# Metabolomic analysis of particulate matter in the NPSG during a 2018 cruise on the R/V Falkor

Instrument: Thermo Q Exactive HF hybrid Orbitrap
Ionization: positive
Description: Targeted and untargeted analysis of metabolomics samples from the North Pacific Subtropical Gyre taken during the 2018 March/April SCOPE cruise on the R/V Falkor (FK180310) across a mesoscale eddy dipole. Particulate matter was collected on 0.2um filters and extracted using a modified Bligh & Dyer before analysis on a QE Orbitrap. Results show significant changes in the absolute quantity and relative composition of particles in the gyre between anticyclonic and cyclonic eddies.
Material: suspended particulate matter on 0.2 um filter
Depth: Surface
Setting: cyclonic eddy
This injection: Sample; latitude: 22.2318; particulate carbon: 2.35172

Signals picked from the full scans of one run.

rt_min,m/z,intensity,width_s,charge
20.59,531.816,5.3e5,47,-
20.59,442.863,3.0e5,42,-
20.62,360.877,7.2e5,50,-
20.64,676.773,8.1e5,57,1
20.65,637.781,3.0e5,29,-
20.67,465.846,6.3e5,57,-
20.67,444.855,4.4e5,36,-
20.67,440.829,3.4e5,40,-
20.70,94.546,4.2e5,13,-
20.73,122.007,3.5e6,13,-
20.73,62.061,3.3e6,4,-
20.73,118.087,1.8e6,20,-
20.73,570.809,1.7e6,58,-
20.73,82.538,1.0e6,56,-
20.73,95.044,7.3e5,71,-
20.73,87.092,5.1e5,5,-
20.73,400.870,4.9e5,47,-
20.73,75.056,3.1e5,9,-
20.73,638.778,3.1e5,14,-
20.74,111.040,3.2e5,22,-
20.76,94.546,4.7e5,17,-
20.91,477.842,5.7e5,72,-
20.99,625.795,5.7e5,23,-
20.99,488.869,3.4e5,57,-
21.01,466.842,8.6e5,60,-
21.01,678.776,5.4e5,51,-
21.01,94.546,4.3e5,16,-
21.05,519.839,6.9e5,46,-
21.07,480.821,3.1e5,57,-
21.08,275.914,2.2e6,70,-
21.08,488.841,4.3e5,34,-
21.08,572.807,4.0e5,31,-
21.08,686.832,3.7e5,27,-
21.10,834.285,3.2e5,9,-
21.11,358.919,3.7e6,70,-
21.13,209.973,4.0e5,29,-
21.13,870.702,3.4e5,38,-
21.14,801.815,7.9e5,49,-
21.14,320.904,6.8e5,72,-
21.14,739.815,5.0e5,42,-
21.14,666.321,3.4e5,40,2
21.16,610.866,4.9e6,59,-
21.16,873.804,6.8e5,34,-
21.16,381.904,6.0e5,61,-
21.16,106.972,3.9e5,27,-
21.16,426.869,3.9e5,36,-
21.16,572.852,3.4e5,51,-
21.16,622.358,3.2e5,50,-
21.16,408.869,3.2e5,50,-
21.17,297.922,7.4e5,72,-
21.17,708.313,3.2e5,26,-
21.17,837.729,3.0e5,23,-
21.18,78.956,9.0e5,27,-
21.18,73.532,2.9e5,6,-
21.20,499.828,6.7e5,41,-
21.20,854.296,5.7e5,22,-
21.20,812.305,5.6e5,42,2
21.20,706.341,4.4e5,17,-
21.20,104.009,3.6e5,42,-
21.20,835.757,3.4e5,25,-
21.21,709.784,6.0e5,28,-
21.21,728.322,5.9e5,35,-
21.21,94.546,5.3e5,26,-
21.21,102.034,4.0e5,8,-
21.21,644.841,3.2e5,21,-
21.23,274.910,8.5e7,71,-
21.23,380.875,2.7e7,61,-
21.23,716.830,8.2e6,57,-
21.23,676.811,4.1e6,57,-
21.23,442.901,1.8e6,65,-
21.23,782.776,1.7e6,44,-
21.23,833.785,1.1e6,44,-
21.23,718.802,9.8e5,32,-
21.23,634.820,9.4e5,34,-
21.23,625.793,6.4e5,20,-
21.23,583.811,6.3e5,34,-
21.23,553.814,5.8e5,56,-
21.23,466.857,4.4e5,19,-
21.23,865.286,3.7e5,13,-
21.23,748.331,3.4e5,10,-
21.24,318.900,2.3e7,69,-
21.24,446.846,1.8e7,58,-
21.24,296.918,1.6e7,71,-
21.24,402.882,1.4e7,67,-
21.24,424.865,1.2e7,58,-
21.24,526.884,1.2e7,65,1
21.24,380.900,1.1e7,70,-
21.24,464.883,1.0e7,65,-
21.24,486.865,9.9e6,60,-
21.24,486.839,9.8e6,58,-
21.24,208.939,7.1e6,71,-
21.24,800.812,5.9e6,49,-
21.24,252.928,5.0e6,71,-
21.24,694.848,4.4e6,58,-
21.24,674.839,3.1e6,50,1
21.24,778.831,2.7e6,58,-
21.24,235.921,2.6e6,71,-
21.24,590.857,1.8e6,34,-
21.24,760.794,1.8e6,38,-
21.24,236.922,1.3e6,71,-
21.24,623.829,1.2e6,41,-
21.24,559.856,1.2e6,41,-
21.24,749.803,1.2e6,33,1
21.24,656.802,8.6e5,26,-
21.24,605.793,7.5e5,37,-
21.24,759.323,7.3e5,37,-
21.24,686.331,5.5e5,41,-
21.24,815.747,4.3e5,22,-
21.24,634.852,4.1e5,39,-
21.24,848.720,4.1e5,32,-
21.24,404.887,4.0e5,42,-
21.24,886.765,3.5e5,24,-
21.24,689.774,3.4e5,32,-
21.24,413.861,3.2e5,34,-
21.24,718.835,3.1e5,34,-
21.26,738.812,4.0e6,55,-
21.26,685.830,2.4e6,47,-
21.26,862.813,1.3e6,44,-
21.26,169.980,8.4e5,63,-
21.26,717.332,7.4e5,21,-
21.26,770.314,6.4e5,34,-
21.26,571.851,6.3e5,47,-
21.26,398.886,5.8e5,47,-
21.26,855.766,5.1e5,18,-
21.26,517.865,4.4e5,31,-
21.26,644.340,4.3e5,42,-
21.26,157.084,4.1e5,35,-
21.26,762.765,4.1e5,29,-
21.26,647.780,3.0e5,20,-
21.26,656.834,2.9e5,26,-
21.27,621.857,1.0e6,54,1
21.27,729.794,6.3e5,19,-
21.27,579.866,5.6e5,28,-
21.27,613.339,3.9e5,11,-
21.27,171.099,2.9e5,19,-
21.29,548.865,8.9e6,61,-
21.29,592.803,3.1e6,54,-
21.29,884.795,2.8e6,49,-
21.29,727.821,2.8e6,40,-
21.29,842.804,2.3e6,38,1
21.29,780.802,1.7e6,40,-
21.29,747.831,1.5e6,37,-
21.29,764.739,1.4e6,40,1
21.29,581.838,1.3e6,40,-
21.29,844.775,1.1e6,42,-
21.29,789.822,1.1e6,36,-
21.29,561.830,8.4e5,47,-
21.29,497.856,7.1e5,46,-
21.29,843.305,6.7e5,32,2
21.29,675.341,6.4e5,24,2
21.29,435.856,6.1e5,41,-
21.29,602.349,5.3e5,19,-
21.29,448.850,4.8e5,47,-
21.29,779.833,3.7e5,37,-
21.29,824.765,3.7e5,36,-
21.29,508.830,3.7e5,10,-
21.30,128.954,4.0e8,78,-
21.30,234.918,1.0e8,73,-
21.30,340.882,4.4e7,68,-
21.30,570.847,8.0e6,58,-
21.30,212.936,5.6e6,73,-
21.30,274.936,3.9e6,71,-
21.30,614.812,3.9e6,53,-
21.30,530.831,3.8e6,45,1
21.30,658.775,3.4e6,52,-
21.30,636.794,3.1e6,54,-
21.30,769.812,2.6e6,42,-
21.30,601.847,2.2e6,47,1
21.30,853.794,1.9e6,42,-
21.30,696.821,1.9e6,46,-
21.30,612.838,1.7e6,46,-
21.30,742.756,1.3e6,45,-
21.30,717.833,1.2e6,45,-
21.30,791.794,1.1e6,42,-
21.30,550.838,8.0e5,47,-
21.30,645.810,7.5e5,35,-
21.30,802.782,7.1e5,37,-
21.30,655.833,6.7e5,43,-
21.30,128.576,5.4e5,28,-
21.30,129.333,4.9e5,31,-
21.30,751.775,4.6e5,44,-
21.30,526.834,4.3e5,45,-
21.30,866.759,3.8e5,19,-
21.30,823.295,3.7e5,41,-
21.32,130.958,2.8e6,76,-
21.32,707.812,1.3e6,38,-
21.32,62.061,7.7e5,16,-
21.32,317.917,4.4e5,26,-
21.32,251.944,4.1e5,23,-
21.32,865.786,3.1e5,11,-
21.33,822.794,3.1e6,48,-
21.33,698.766,1.0e6,38,-
21.33,487.843,6.2e5,46,-
21.33,382.879,6.1e5,47,-
21.33,695.852,5.8e5,27,-
21.33,885.797,5.3e5,38,-
21.33,302.905,5.0e5,61,-
21.33,509.851,4.2e5,38,-
21.33,550.869,4.2e5,44,-
21.33,664.350,3.5e5,28,-
